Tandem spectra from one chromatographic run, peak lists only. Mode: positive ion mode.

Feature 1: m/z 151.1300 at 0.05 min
151.127 <0.45> 148.119 <0.11> 136.109 <0.24> 135.104 <1.00> 134.938 <0.08> 134.096 <0.65> 132.002 <0.09> 128.985 <0.08> 124.012 <0.11> 122.034 <0.10>
122.019 <0.05> 120.080 <0.21> 119.067 <0.11> 116.969 <0.09> 116.931 <0.07> 114.959 <0.09> 113.967 <0.08> 111.999 <0.09> 111.012 <0.09> 110.010 <0.09>
107.076 <0.09> 93.070 <0.11>

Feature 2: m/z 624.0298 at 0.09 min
622.029 <1.00> 558.012 <0.04> 540.006 <0.11> 477.987 <0.07> 455.986 <0.05>

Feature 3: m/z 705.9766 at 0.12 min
705.979 <0.19> 691.018 <0.08> 665.985 <0.06> 665.872 <0.09> 647.016 <0.10> 646.085 <0.06> 646.017 <0.11> 645.109 <0.06> 645.010 <0.20> 644.010 <1.00>
632.829 <0.17> 622.046 <0.09> 604.378 <0.08> 603.014 <0.08> 602.022 <0.06> 599.963 <0.09> 599.837 <0.08> 582.029 <0.06> 569.992 <0.06> 561.868 <0.07>
556.423 <0.08> 530.852 <0.08> 529.198 <0.05> 524.989 <0.15> 517.995 <0.09> 516.827 <0.08> 478.187 <0.07> 477.926 <0.07> 423.747 <0.09> 359.966 <0.11>
301.920 <0.14> 247.942 <0.08> 238.958 <0.09>

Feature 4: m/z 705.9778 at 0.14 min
705.987 <0.20> 651.174 <0.05> 646.029 <0.08> 645.010 <0.22> 644.008 <1.00> 643.795 <0.07> 624.640 <0.09> 617.968 <0.07> 614.031 <0.07> 602.037 <0.09>
595.521 <0.04> 579.544 <0.09> 576.879 <0.08> 568.572 <0.09> 560.670 <0.09> 558.020 <0.06> 547.027 <0.05> 540.007 <0.06> 519.768 <0.09> 507.423 <0.08>
495.847 <0.08> 480.890 <0.10> 462.748 <0.06> 460.502 <0.06> 458.765 <0.07> 421.869 <0.08> 419.399 <0.07> 413.980 <0.06> 406.880 <0.10> 396.866 <0.10>
369.892 <0.07> 366.147 <0.05> 365.143 <0.08> 321.838 <0.04> 123.994 <0.09>

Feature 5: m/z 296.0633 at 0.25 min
296.063 <0.26> 292.914 <0.06> 278.843 <0.11> 278.122 <0.09> 276.848 <0.17> 266.893 <0.09> 264.059 <0.07> 251.985 <0.06> 248.892 <0.07> 242.869 <0.05>
236.994 <0.17> 218.864 <0.06> 214.858 <0.06> 212.917 <0.08> 212.848 <0.27> 203.049 <0.08> 202.893 <0.09> 198.869 <0.08> 196.876 <1.00> 182.899 <0.18>
180.904 <0.77> 176.894 <0.06> 174.894 <0.55> 174.082 <0.08> 172.953 <0.08> 160.918 <0.05> 158.918 <0.19> 158.877 <0.05> 156.886 <0.09>

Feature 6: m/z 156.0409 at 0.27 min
156.041 <1.00> 131.064 <0.04> 130.060 <0.06> 124.058 <0.04> 118.923 <0.04> 114.048 <0.03> 112.054 <0.21> 111.077 <0.06> 110.072 <0.19> 109.035 <0.05>

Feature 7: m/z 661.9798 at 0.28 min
661.984 <0.17> 659.984 <1.00> 626.657 <0.13> 626.049 <0.10> 588.648 <0.15> 566.715 <0.18> 556.751 <0.11> 546.953 <0.10> 493.727 <0.11> 490.716 <0.11>
484.711 <0.11> 480.765 <0.14> 472.716 <0.15> 470.670 <0.11> 468.734 <0.26> 462.978 <0.10> 456.698 <0.11> 444.811 <0.15> 441.802 <0.10> 440.760 <0.11>
438.755 <0.13> 432.709 <0.10> 430.791 <0.15> 424.790 <0.11> 414.814 <0.26> 406.788 <0.10> 370.754 <0.15> 354.783 <0.18> 340.816 <0.09> 338.824 <0.14>
300.871 <0.17> 219.025 <0.21> 212.851 <0.37> 196.876 <0.42> 180.904 <0.14> 174.895 <0.44>

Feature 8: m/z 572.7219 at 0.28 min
538.713 <0.12> 516.750 <0.14> 502.651 <0.12> 474.704 <0.12> 468.742 <0.10> 456.742 <0.10> 452.813 <0.11> 452.153 <0.11> 418.777 <0.12> 402.839 <0.10>
392.832 <0.11> 384.998 <0.11> 376.865 <0.16> 360.861 <0.16> 358.814 <0.18> 354.788 <0.11> 353.849 <0.10> 352.827 <0.12> 338.811 <0.10> 320.982 <0.11>
319.995 <0.11> 306.864 <0.11> 296.851 <0.16> 294.854 <0.63> 278.875 <0.20> 276.842 <0.21> 266.870 <0.11> 262.907 <0.20> 212.847 <0.23> 196.875 <1.00>
182.896 <0.20> 180.901 <0.20> 176.895 <0.19> 174.896 <0.25> 164.926 <0.14> 158.924 <0.19>

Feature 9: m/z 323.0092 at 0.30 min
321.240 <0.09> 321.018 <0.13> 308.872 <0.10> 298.925 <0.11> 288.983 <0.14> 285.278 <0.18> 270.927 <0.10> 252.918 <0.26> 246.993 <0.11> 244.964 <0.11>
236.963 <0.12> 234.908 <0.28> 234.875 <0.12> 231.057 <0.10> 225.079 <0.11> 213.082 <0.09> 206.069 <0.09> 204.083 <0.10> 203.050 <0.09> 197.965 <0.11>
196.077 <0.10> 187.073 <0.13> 180.961 <0.12> 174.891 <0.12> 172.955 <0.11> 157.992 <0.14> 154.943 <0.21> 144.066 <0.16> 142.947 <1.00> 142.045 <0.13>
136.929 <0.13> 124.934 <0.24> 118.920 <0.11> 117.075 <0.14> 116.068 <0.13> 112.052 <0.15>

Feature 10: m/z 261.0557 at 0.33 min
261.056 <1.00> 259.044 <0.08> 243.041 <0.08> 237.027 <0.13> 229.031 <0.25> 226.962 <0.10> 218.928 <0.08> 217.121 <0.09> 209.002 <0.09> 207.125 <0.10>
206.976 <0.12> 201.039 <0.09> 201.016 <0.08> 191.020 <0.17> 180.123 <0.08> 180.086 <0.09> 174.988 <0.09> 173.128 <0.08> 173.089 <0.09> 173.008 <0.13>
172.100 <0.08> 164.933 <0.16> 163.055 <0.09> 148.096 <0.09> 145.048 <0.14> 136.929 <0.14> 135.058 <0.09> 134.084 <0.08> 132.957 <0.09> 128.986 <0.10>
127.036 <0.17> 118.918 <0.09> 116.068 <0.10> 109.993 <0.09> 98.983 <0.26> 97.032 <0.11>

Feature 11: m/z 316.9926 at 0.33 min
315.235 <0.05> 315.020 <0.05> 272.902 <0.05> 270.922 <0.08> 264.906 <0.06> 262.987 <0.24> 253.976 <0.05> 246.988 <0.10> 245.976 <0.06> 244.971 <0.61>
244.849 <0.05> 241.012 <0.05> 237.999 <0.05> 236.978 <0.05> 234.905 <0.05> 228.976 <0.08> 228.790 <0.05> 226.963 <0.90> 225.091 <0.08> 216.976 <0.06>
214.963 <0.11> 209.967 <0.06> 198.967 <0.07> 197.974 <0.04> 197.000 <0.05> 189.083 <0.11> 180.958 <0.06> 172.953 <0.14> 162.079 <0.05> 157.106 <0.05>
154.941 <0.45> 148.009 <0.04> 137.069 <0.05> 136.930 <1.00> 129.017 <0.05> 118.918 <0.10>

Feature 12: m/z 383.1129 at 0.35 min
381.020 <0.13> 332.029 <0.13> 329.018 <0.14> 293.950 <0.15> 288.032 <0.18> 285.983 <0.14> 284.077 <0.13> 279.973 <0.18> 267.872 <0.16> 262.956 <0.15>
256.956 <0.14> 252.940 <0.13> 252.908 <0.15> 249.948 <0.19> 240.919 <0.14> 227.936 <0.15> 221.066 <0.22> 217.082 <0.13> 214.933 <0.14> 205.053 <0.13>
204.086 <0.15> 203.050 <1.00> 201.001 <0.16> 196.925 <0.13> 185.069 <0.16> 174.984 <0.14> 174.104 <0.14> 172.952 <0.14> 158.922 <0.23> 154.938 <0.16>
151.014 <0.16> 149.957 <0.14> 145.133 <0.19> 136.931 <0.37> 130.050 <0.14> 128.105 <0.15>

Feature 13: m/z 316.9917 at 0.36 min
273.998 <0.04> 268.025 <0.04> 267.136 <0.05> 262.980 <0.11> 244.973 <0.53> 242.869 <0.04> 234.907 <0.05> 229.055 <0.04> 229.027 <0.06> 227.964 <0.05>
226.961 <0.47> 223.097 <0.04> 217.077 <0.04> 199.039 <0.05> 198.964 <0.06> 190.963 <0.07> 172.951 <0.09> 164.071 <0.05> 154.941 <0.24> 148.006 <0.06>
146.071 <0.04> 136.931 <1.00> 130.966 <0.04> 129.033 <0.04> 128.986 <0.05> 124.973 <0.04> 118.919 <0.04> 116.971 <0.04>

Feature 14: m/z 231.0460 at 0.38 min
231.046 <1.00> 229.124 <0.12> 229.103 <0.12> 229.032 <0.13> 215.067 <0.16> 212.971 <0.12> 199.067 <0.13> 199.024 <0.21> 197.053 <0.13> 195.172 <0.13>
185.112 <0.12> 179.054 <0.12> 177.062 <0.12> 174.989 <0.12> 172.058 <0.12> 171.944 <0.12> 171.024 <0.14> 164.084 <0.13> 164.040 <0.13> 162.014 <0.15>
157.023 <0.22> 152.021 <0.15> 149.074 <0.12> 148.014 <0.13> 147.105 <0.12> 146.020 <0.14> 137.034 <0.12> 132.102 <0.39> 132.069 <0.21> 131.043 <0.14>
130.047 <0.14> 126.055 <0.12> 125.071 <0.13> 117.964 <0.19> 115.966 <0.15> 111.058 <0.14>

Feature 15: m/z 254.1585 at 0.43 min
254.161 <1.00> 237.128 <0.09> 237.076 <0.07> 237.024 <0.07> 235.134 <0.06> 219.048 <0.11> 213.108 <0.06> 213.079 <0.06> 208.097 <0.07> 203.050 <0.08>
196.112 <0.07> 195.113 <0.35> 194.130 <0.14> 194.037 <0.06> 193.040 <0.06> 193.009 <0.06> 189.040 <0.09> 181.004 <0.10> 174.108 <0.06> 173.044 <0.06>
167.117 <0.31> 165.983 <0.06> 161.047 <0.06> 159.035 <0.06> 157.028 <0.06> 154.082 <0.06> 138.970 <0.06> 136.923 <0.06> 136.049 <0.06> 135.001 <0.06>
132.104 <0.06> 125.071 <0.23> 122.095 <0.05> 112.086 <0.07> 111.011 <0.06> 98.970 <0.06>

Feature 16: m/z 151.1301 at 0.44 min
151.132 <0.14> 136.936 <0.05> 136.107 <0.14> 135.103 <1.00> 134.095 <0.21> 128.026 <0.04> 122.098 <0.04> 120.081 <0.06> 104.979 <0.04> 87.012 <0.04>

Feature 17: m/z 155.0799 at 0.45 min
155.080 <1.00> 146.994 <0.09> 141.002 <0.08> 140.060 <0.06> 136.931 <0.20> 135.079 <0.04> 131.991 <0.08> 128.996 <0.10> 128.114 <0.08> 127.088 <0.22>
118.920 <0.14> 117.959 <0.07> 117.933 <0.07> 114.995 <0.04> 110.972 <0.06> 107.028 <0.08> 102.924 <0.08> 99.089 <0.09>

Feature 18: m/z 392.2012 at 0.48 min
375.667 <0.18> 357.004 <0.13> 355.430 <0.14> 351.106 <0.13> 349.002 <0.16> 348.110 <0.14> 338.995 <0.22> 329.083 <0.14> 327.048 <0.13> 321.179 <0.17>
320.680 <0.22> 320.176 <1.00> 309.988 <0.20> 309.029 <0.13> 305.895 <0.14> 304.925 <0.15> 279.883 <0.15> 268.814 <0.13> 267.107 <0.13> 261.059 <0.13>
260.988 <0.16> 211.082 <0.15> 211.056 <0.16> 210.007 <0.14> 206.089 <0.15> 195.011 <0.14> 184.950 <0.15> 183.082 <0.14> 167.034 <0.13> 165.077 <0.18>
156.976 <0.16> 143.986 <0.15> 143.083 <0.30> 126.052 <0.16> 102.057 <0.13> 97.965 <0.15>

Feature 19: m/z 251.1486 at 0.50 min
251.146 <0.61> 237.131 <0.18> 229.073 <0.08> 223.154 <0.30> 222.011 <0.10> 216.895 <0.09> 212.939 <0.08> 210.900 <0.12> 209.139 <0.10> 205.025 <0.08>
204.120 <0.09> 195.111 <1.00> 192.891 <0.09> 182.995 <0.09> 182.928 <0.13> 178.133 <0.30> 172.950 <0.07> 171.026 <0.08> 168.911 <0.09> 167.117 <0.27>
166.136 <0.09> 166.062 <0.15> 166.014 <0.08> 164.926 <0.08> 158.932 <0.09> 155.078 <0.22> 154.074 <0.08> 147.114 <0.08> 144.069 <0.08> 136.932 <0.08>
131.018 <0.07> 126.052 <0.09> 125.068 <0.16> 105.069 <0.08> 98.059 <0.28> 93.047 <0.08>

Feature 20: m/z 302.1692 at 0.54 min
285.266 <0.08> 284.124 <0.11> 284.074 <0.10> 279.033 <0.10> 269.781 <0.10> 259.967 <0.10> 258.250 <0.08> 258.058 <0.09> 257.068 <0.09> 256.108 <0.09>
255.008 <0.08> 253.009 <0.10> 245.045 <0.11> 233.057 <0.08> 230.957 <0.10> 214.962 <0.09> 212.980 <0.08> 211.915 <0.12> 211.105 <0.08> 200.144 <0.08>
199.151 <0.09> 191.093 <0.08> 190.091 <0.08> 189.207 <0.08> 189.086 <1.00> 183.044 <0.10> 181.003 <0.10> 177.092 <0.09> 170.057 <0.08> 169.054 <0.08>
159.117 <0.09> 159.100 <0.10> 151.048 <0.09> 151.017 <0.08> 125.073 <0.10> 112.951 <0.09>

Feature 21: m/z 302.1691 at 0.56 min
302.172 <0.20> 295.203 <0.08> 295.101 <0.09> 292.117 <0.08> 288.036 <0.07> 286.147 <0.07> 283.172 <0.09> 281.096 <0.09> 261.986 <0.07> 259.073 <0.07>
257.007 <0.09> 244.170 <0.09> 241.240 <0.07> 238.958 <0.07> 236.859 <0.07> 227.139 <0.14> 218.996 <0.08> 203.056 <0.06> 197.926 <0.09> 191.071 <0.08>
190.156 <0.08> 190.089 <0.07> 189.086 <1.00> 187.074 <0.08> 185.055 <0.09> 183.885 <0.07> 177.168 <0.09> 171.072 <0.12> 161.044 <0.08> 159.035 <0.08>
146.030 <0.07> 136.929 <0.08> 136.013 <0.10> 126.048 <0.08> 116.071 <0.07> 110.982 <0.08>

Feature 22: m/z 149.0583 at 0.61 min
136.931 <0.05> 136.106 <0.14> 135.104 <1.00> 134.095 <0.39> 133.054 <0.05> 132.080 <0.04> 128.956 <0.05> 128.022 <0.05> 120.080 <0.09> 119.075 <0.05>
119.021 <0.05> 113.965 <0.04> 107.074 <0.05> 107.049 <0.05> 106.064 <0.05> 106.005 <0.05> 105.059 <0.05> 103.055 <0.10>

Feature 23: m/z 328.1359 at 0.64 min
313.129 <0.08> 312.137 <0.08> 311.129 <0.16> 310.128 <1.00> 305.019 <0.07> 293.118 <0.12> 292.117 <0.24> 291.033 <0.07> 285.282 <0.17> 284.976 <0.09>
282.130 <0.17> 280.960 <0.07> 280.933 <0.07> 277.027 <0.07> 265.127 <0.07> 264.123 <0.16> 256.022 <0.07> 246.108 <0.08> 227.087 <0.07> 222.040 <0.07>
219.046 <0.07> 204.036 <0.07> 203.007 <0.07> 197.895 <0.07> 194.020 <0.09> 187.097 <0.07> 178.086 <0.07> 166.085 <0.29> 162.085 <0.07> 155.044 <0.07>
146.052 <0.07> 132.079 <0.24> 128.087 <0.07> 120.081 <0.30> 117.055 <0.07> 105.073 <0.07>

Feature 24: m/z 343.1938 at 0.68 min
343.197 <0.24> 333.939 <0.16> 322.081 <0.13> 310.083 <0.13> 303.224 <0.12> 293.084 <0.15> 286.144 <0.12> 286.023 <0.12> 275.076 <0.15> 273.978 <0.19>
273.066 <0.12> 270.857 <0.13> 254.150 <0.14> 253.054 <0.14> 246.924 <0.16> 244.127 <0.38> 239.010 <0.16> 235.033 <0.19> 227.104 <0.13> 217.899 <0.14>
212.136 <0.12> 199.107 <0.15> 188.110 <0.13> 187.108 <1.00> 181.094 <0.12> 178.017 <0.14> 163.078 <0.13> 158.017 <0.16> 155.083 <0.13> 141.106 <0.16>
130.086 <0.15> 127.085 <0.26> 122.058 <0.15> 115.008 <0.12> 110.991 <0.15> 99.010 <0.15>

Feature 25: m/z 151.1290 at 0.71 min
151.127 <0.12> 136.927 <0.04> 136.107 <0.12> 135.104 <1.00> 135.001 <0.06> 134.894 <0.04> 134.096 <0.45> 132.000 <0.07> 120.082 <0.12> 119.069 <0.04>
118.065 <0.05> 106.063 <0.04> 98.972 <0.04> 96.077 <0.05>

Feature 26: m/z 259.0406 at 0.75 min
259.042 <1.00> 257.270 <0.09> 257.107 <0.07> 233.045 <0.10> 223.115 <0.10> 210.071 <0.12> 210.022 <0.07> 207.945 <0.09> 205.923 <0.08> 205.133 <0.08>
197.051 <0.10> 195.072 <0.10> 189.005 <0.08> 188.925 <0.11> 188.119 <0.09> 183.036 <0.08> 175.999 <0.08> 173.007 <0.07> 172.056 <0.12> 168.984 <0.10>
168.950 <0.10> 165.049 <0.09> 165.010 <0.09> 162.008 <0.09> 158.997 <0.09> 158.932 <0.10> 148.908 <0.08> 146.994 <0.09> 138.050 <0.08> 136.919 <0.11>
136.043 <0.12> 128.981 <0.09> 121.099 <0.10> 118.063 <0.09> 114.967 <0.09> 111.982 <0.08>

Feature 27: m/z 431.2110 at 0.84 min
431.213 <1.00> 429.696 <0.05> 429.106 <0.05> 422.924 <0.05> 415.966 <0.05> 411.194 <0.05> 382.997 <0.05> 350.692 <0.05> 339.035 <0.05> 332.123 <0.06>
319.135 <0.07> 318.130 <0.48> 318.070 <0.05> 313.207 <0.05> 311.838 <0.05> 306.076 <0.05> 298.145 <0.05> 244.092 <0.05> 237.021 <0.05> 236.895 <0.05>
230.093 <0.05> 227.137 <0.07> 223.990 <0.05> 205.081 <0.28> 199.147 <0.07> 195.114 <0.06> 189.097 <0.06> 187.071 <0.08> 175.999 <0.05> 171.075 <0.33>
165.054 <0.09> 153.068 <0.09> 143.111 <0.05> 143.082 <0.30> 130.047 <0.13> 120.992 <0.05>

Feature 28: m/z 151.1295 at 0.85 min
151.131 <0.28> 148.120 <0.05> 138.965 <0.05> 136.106 <0.17> 135.104 <1.00> 134.128 <0.04> 134.094 <0.37> 132.000 <0.05> 128.017 <0.04> 122.097 <0.05>
121.085 <0.05> 120.080 <0.09> 117.068 <0.04> 110.009 <0.09> 107.073 <0.06> 93.070 <0.05> 92.065 <0.05>

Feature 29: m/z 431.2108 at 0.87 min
431.213 <1.00> 391.081 <0.08> 390.697 <0.09> 389.804 <0.08> 386.229 <0.07> 383.129 <0.09> 371.705 <0.09> 366.371 <0.07> 341.160 <0.07> 332.860 <0.08>
319.138 <0.13> 318.130 <0.58> 302.179 <0.08> 278.855 <0.09> 268.955 <0.09> 262.096 <0.09> 261.014 <0.07> 244.089 <0.07> 239.072 <0.08> 227.203 <0.07>
227.138 <0.18> 215.143 <0.07> 207.082 <0.08> 205.080 <0.26> 203.041 <0.08> 202.089 <0.08> 199.140 <0.15> 187.069 <0.12> 171.075 <0.26> 170.135 <0.08>
148.060 <0.22> 143.082 <0.31> 130.050 <0.07> 127.086 <0.07> 102.049 <0.07> 101.070 <0.07>

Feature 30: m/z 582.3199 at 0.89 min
582.320 <1.00> 577.227 <0.09> 576.262 <0.09> 571.085 <0.09> 518.484 <0.10> 484.930 <0.09> 458.931 <0.13> 457.551 <0.09> 455.556 <0.11> 438.178 <0.12>
374.060 <0.10> 366.139 <0.09> 357.169 <0.11> 343.230 <0.13> 329.325 <0.10> 324.841 <0.09> 318.139 <0.10> 310.925 <0.11> 309.166 <0.09> 270.148 <0.09>
254.160 <0.14> 242.107 <0.11> 240.137 <0.15> 240.096 <0.13> 225.013 <0.09> 216.138 <0.24> 215.136 <0.31> 212.109 <0.10> 207.116 <0.10> 187.109 <0.09>
185.096 <0.09> 153.998 <0.10> 130.102 <0.14> 130.057 <0.09> 129.102 <0.53> 129.067 <0.09>

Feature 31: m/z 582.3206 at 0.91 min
582.322 <1.00> 566.116 <0.08> 564.328 <0.09> 562.112 <0.07> 542.738 <0.08> 491.385 <0.07> 479.842 <0.08> 466.241 <0.12> 413.263 <0.08> 409.320 <0.07>
368.189 <0.12> 357.172 <0.08> 354.676 <0.08> 351.169 <0.07> 346.990 <0.07> 276.067 <0.08> 254.149 <0.13> 250.124 <0.07> 244.126 <0.13> 240.134 <0.16>
230.080 <0.09> 226.144 <0.07> 225.135 <0.08> 216.136 <0.08> 215.140 <0.31> 207.067 <0.08> 188.108 <0.10> 182.132 <0.07> 172.077 <0.07> 167.072 <0.07>
158.110 <0.08> 155.082 <0.07> 147.112 <0.08> 139.087 <0.08> 130.103 <0.07> 129.102 <0.35>

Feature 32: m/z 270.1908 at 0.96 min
270.191 <1.00> 255.920 <0.12> 253.168 <0.14> 249.926 <0.14> 246.949 <0.13> 238.033 <0.11> 229.920 <0.11> 226.993 <0.12> 226.961 <0.12> 221.975 <0.13>
216.099 <0.16> 212.146 <0.12> 208.976 <0.14> 207.968 <0.11> 205.033 <0.12> 200.933 <0.11> 195.114 <0.14> 189.010 <0.12> 183.147 <0.33> 180.033 <0.17>
178.985 <0.15> 173.961 <0.12> 170.977 <0.14> 167.129 <0.11> 159.022 <0.15> 154.940 <0.12> 150.990 <0.11> 145.034 <0.14> 141.106 <0.17> 136.930 <0.30>
128.949 <0.13> 121.074 <0.14> 118.945 <0.12> 114.923 <0.18> 98.058 <0.11> 95.087 <0.18>

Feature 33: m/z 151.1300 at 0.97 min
151.130 <0.15> 141.028 <0.04> 136.108 <0.21> 135.128 <0.05> 135.103 <1.00> 134.116 <0.05> 134.095 <0.39> 132.001 <0.12> 128.983 <0.04> 121.035 <0.07>
120.079 <0.06> 118.065 <0.06> 116.054 <0.05> 110.974 <0.09> 110.005 <0.04> 92.028 <0.06>

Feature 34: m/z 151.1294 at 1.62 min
151.128 <0.23> 148.114 <0.06> 145.967 <0.04> 137.102 <0.06> 136.945 <0.07> 136.105 <0.27> 135.103 <1.00> 135.003 <0.06> 134.096 <0.66> 133.065 <0.06>
132.001 <0.10> 121.027 <0.06> 120.080 <0.12> 110.975 <0.04> 110.005 <0.05> 107.074 <0.07> 105.058 <0.06> 90.975 <0.05>

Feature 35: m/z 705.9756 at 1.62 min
705.982 <0.28> 690.212 <0.07> 679.727 <0.12> 646.646 <0.13> 645.011 <0.23> 644.012 <1.00> 635.961 <0.08> 622.026 <0.16> 613.853 <0.13> 604.011 <0.08>
603.385 <0.20> 602.024 <0.20> 595.846 <0.08> 583.835 <0.13> 582.014 <0.06> 581.039 <0.12> 558.024 <0.07> 556.882 <0.16> 546.933 <0.07> 544.074 <0.14>
517.997 <0.12> 503.186 <0.15> 502.869 <0.10> 502.833 <0.10> 478.931 <0.11> 467.980 <0.11> 413.979 <0.11> 394.000 <0.12> 351.953 <0.15> 345.423 <0.17>
338.157 <0.10> 336.888 <0.16> 298.103 <0.14> 214.910 <0.08> 192.073 <0.14>

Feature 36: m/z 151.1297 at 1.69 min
151.130 <0.25> 137.106 <0.04> 136.107 <0.06> 136.083 <0.05> 135.105 <1.00> 134.094 <0.35> 134.008 <0.08> 132.007 <0.04> 122.992 <0.05> 121.088 <0.06>
121.027 <0.05> 120.078 <0.16> 118.966 <0.05> 118.061 <0.07> 116.933 <0.06> 111.009 <0.07> 110.972 <0.06> 106.065 <0.07> 104.051 <0.05> 93.072 <0.06>

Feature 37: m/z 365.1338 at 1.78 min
347.995 <0.81> 346.108 <0.72> 345.246 <0.58> 345.131 <0.75> 344.137 <0.88> 341.216 <0.67> 340.966 <0.57> 326.101 <0.72> 321.221 <0.75> 320.023 <1.00>
309.043 <0.57> 301.128 <0.78> 299.087 <0.62> 290.938 <0.85> 287.850 <0.85> 285.195 <0.67> 284.930 <0.60> 280.056 <0.65> 279.900 <0.76> 271.982 <0.69>
262.889 <0.58> 259.105 <0.75> 248.039 <0.62> 247.068 <0.68> 240.005 <0.71> 216.079 <0.72> 212.960 <0.88> 205.099 <0.83> 203.094 <0.62> 168.074 <0.90>
161.954 <0.89> 155.012 <0.72> 145.900 <0.64> 137.006 <0.86> 136.929 <0.64> 127.889 <0.65>

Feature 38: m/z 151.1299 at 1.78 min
151.131 <0.25> 149.118 <0.04> 135.103 <1.00> 134.943 <0.04> 134.098 <0.21> 133.008 <0.04> 132.001 <0.07> 128.987 <0.04> 124.025 <0.04> 122.058 <0.05>
121.092 <0.04> 120.079 <0.06> 104.007 <0.05> 92.066 <0.04> 89.972 <0.06> 89.036 <0.05>

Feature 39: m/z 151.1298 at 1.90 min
151.130 <0.24> 148.111 <0.06> 146.994 <0.05> 139.879 <0.04> 136.107 <0.18> 135.104 <1.00> 134.941 <0.09> 134.096 <0.28> 133.902 <0.09> 132.002 <0.09>
129.024 <0.06> 128.985 <0.06> 121.081 <0.13> 120.081 <0.15> 110.976 <0.06> 110.006 <0.16> 106.001 <0.05> 105.036 <0.07> 104.007 <0.05> 91.059 <0.08>
87.964 <0.06>

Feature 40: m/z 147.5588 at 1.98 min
136.029 <0.16> 135.105 <0.89> 134.098 <0.30> 133.056 <0.34> 132.004 <0.21> 130.966 <0.18> 124.013 <1.00> 122.095 <0.22> 120.150 <0.16> 120.078 <0.47>
118.975 <0.29> 115.038 <0.30> 107.088 <0.36> 106.005 <0.28>

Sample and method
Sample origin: Streptococcus sp. C150
Instrument: maXis
Material: biofilm extract
Dataset: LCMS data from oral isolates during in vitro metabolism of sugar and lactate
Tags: oral bacteria
